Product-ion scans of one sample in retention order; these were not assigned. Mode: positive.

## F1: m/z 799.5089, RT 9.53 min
strong (>30%): 799.5079 516.3411
medium (5-30%): 415.2247 387.2226 332.1808 433.2279 376.1699 405.2328 435.2547 242.2842

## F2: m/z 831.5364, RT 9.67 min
strong (>30%): 831.5298 771.5171
medium (5-30%): 772.5180 749.5300 750.5351 773.5280 577.3840 465.2622 689.5042 667.4726

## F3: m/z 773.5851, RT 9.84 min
strong (>30%): 773.5866
medium (5-30%): 219.1731 771.4750 303.0833 664.4949 244.1618 304.1329 505.3495 497.3330 771.5497

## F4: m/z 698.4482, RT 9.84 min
strong (>30%): 698.4482 203.1241
medium (5-30%): 229.1421 200.1205 87.0424 118.0857 261.1651 292.1572 696.4615 398.2361

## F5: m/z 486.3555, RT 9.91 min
strong (>30%): 486.3565 374.2286
medium (5-30%): 262.1032 375.2339 265.0640 450.5020 273.2647 199.0972
weak (<5%): 321.2336 181.0811

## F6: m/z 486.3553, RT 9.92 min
strong (>30%): 486.3547 374.2289
medium (5-30%): 262.1025 375.2313 218.8783 450.5090
weak (<5%): 214.0774 377.1851 109.0979 328.2336

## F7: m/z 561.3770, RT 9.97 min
strong (>30%): 561.3765
medium (5-30%): 237.1107 449.2493 559.3728 235.1300 558.4388 238.1159 451.2621 559.4485 195.0645

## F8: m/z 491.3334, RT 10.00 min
strong (>30%): 491.3338 379.2097
medium (5-30%): 489.3606 381.2110 489.2982 452.2931 139.0775 95.0878 257.2334 237.1926

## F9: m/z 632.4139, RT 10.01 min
strong (>30%): 632.4127 520.2875
medium (5-30%): 521.2904 630.4474 408.1655 85.0253 123.0383 458.3127 146.0795 577.1638

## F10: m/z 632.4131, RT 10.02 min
strong (>30%): 632.4121 520.2846 629.4457
medium (5-30%): 370.2572 258.1349 223.1415 251.1342 343.2639 324.2516 465.3327

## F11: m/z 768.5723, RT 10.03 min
strong (>30%): 663.4930 765.4748 766.4810 664.4943 283.1155
medium (5-30%): 477.3204 388.2463 637.4842 705.4564 339.1797

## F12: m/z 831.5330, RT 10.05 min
strong (>30%): 831.5291
medium (5-30%): 771.5042 828.5322 750.5393 659.4537 117.0963 367.1092 751.5324 772.5206 749.5292

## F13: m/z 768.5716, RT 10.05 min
strong (>30%): 765.4733 663.4967 664.4978 766.4797 283.1182 491.3556 577.4589 265.1074
medium (5-30%): 637.4797 665.5057

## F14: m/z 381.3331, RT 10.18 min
strong (>30%): 381.3309
medium (5-30%): 135.1111 109.1039 338.3327 200.1078 291.2912 379.4101 123.1131 235.2063 179.8363

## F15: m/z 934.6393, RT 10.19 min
strong (>30%): 693.3633 471.2361 527.3018 749.4254 581.2354 637.2994 528.3055 694.3715 415.1743 583.3616

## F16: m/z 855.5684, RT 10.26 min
strong (>30%): 855.5675
medium (5-30%): 421.2507 688.4745 415.2198 691.4338 572.3824 516.3276 416.2190 360.1799 433.2277

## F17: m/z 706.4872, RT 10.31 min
strong (>30%): 706.4845
medium (5-30%): 704.4503 594.3666 663.4412 646.4648 704.5236 703.5106 703.4354 664.4620 345.1759

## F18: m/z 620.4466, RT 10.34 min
strong (>30%): 620.4465 508.3233
medium (5-30%): 420.3141 396.1989 573.3643 455.1998 509.3177 427.3240 618.5391 448.3087

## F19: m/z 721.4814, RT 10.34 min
strong (>30%): 721.4847 719.4715 718.4791 549.3376
medium (5-30%): 661.4562 577.5137 267.0819 685.4155 244.1712 589.3467

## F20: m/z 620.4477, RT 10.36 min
strong (>30%): 620.4447
medium (5-30%): 508.3190 280.1152 262.1039 561.4030 511.2607 618.4035 420.2986 337.1749 535.4118

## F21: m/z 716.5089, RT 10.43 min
strong (>30%): 716.5045 391.2824 598.4290 714.5012 285.0987 421.2539 577.5165 599.4326 610.4677
medium (5-30%): 201.1104

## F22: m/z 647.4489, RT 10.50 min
strong (>30%): 647.4476
medium (5-30%): 538.3394 536.3287 535.3257 346.2677 534.3369 589.4396 483.2827 310.0728 645.4857

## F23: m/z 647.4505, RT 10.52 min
strong (>30%): 647.4487
medium (5-30%): 645.4382 535.3264 517.3163 346.2777 538.3406 537.3115 534.3412 176.0657 537.3459

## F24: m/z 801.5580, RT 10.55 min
strong (>30%): 801.5555
medium (5-30%): 741.5441 742.5393 323.1539 309.0922 309.1405 799.5427 719.5848 644.4528 633.4349

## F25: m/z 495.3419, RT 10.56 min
strong (>30%): 495.3433
medium (5-30%): 383.2170 384.2220 271.0931 311.2003 337.8096 203.1251 95.0845 309.0963 153.0538

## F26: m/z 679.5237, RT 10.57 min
strong (>30%): 391.2564
medium (5-30%): 465.3305 679.5240 521.3915 519.3643 279.1331 392.2571 595.4568 677.4061 437.3301

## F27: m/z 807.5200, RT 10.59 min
strong (>30%): 807.5187 805.5079
medium (5-30%): 705.5370 311.1112 803.5447 391.2548 747.4998 551.3697 593.4076 392.2520

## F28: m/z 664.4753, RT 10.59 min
strong (>30%): 664.4716 552.3502 396.2354 553.3607
medium (5-30%): 336.2134 510.5581 234.1449 380.2015 662.4991 523.4761

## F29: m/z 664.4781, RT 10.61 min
strong (>30%): 664.4742 510.5579 552.3470 396.2345 508.3634 661.4679
medium (5-30%): 280.1460 553.3623 662.4843 336.2164

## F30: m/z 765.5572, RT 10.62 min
strong (>30%): 762.5251 763.5125 706.5429 389.1962 705.5349 761.5234 551.3596 519.3557 763.4590 388.2751

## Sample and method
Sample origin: Pseudomonas aeruginosa
Instrument: maXis
Preparation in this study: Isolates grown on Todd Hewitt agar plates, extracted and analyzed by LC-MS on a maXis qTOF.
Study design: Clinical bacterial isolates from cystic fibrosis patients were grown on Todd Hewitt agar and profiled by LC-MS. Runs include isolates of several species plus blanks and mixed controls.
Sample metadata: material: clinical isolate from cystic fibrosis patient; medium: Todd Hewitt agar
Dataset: CF Strains Todd Hewitt Agar
Tags: Cystic fibrosis, bacterial isolates
Repository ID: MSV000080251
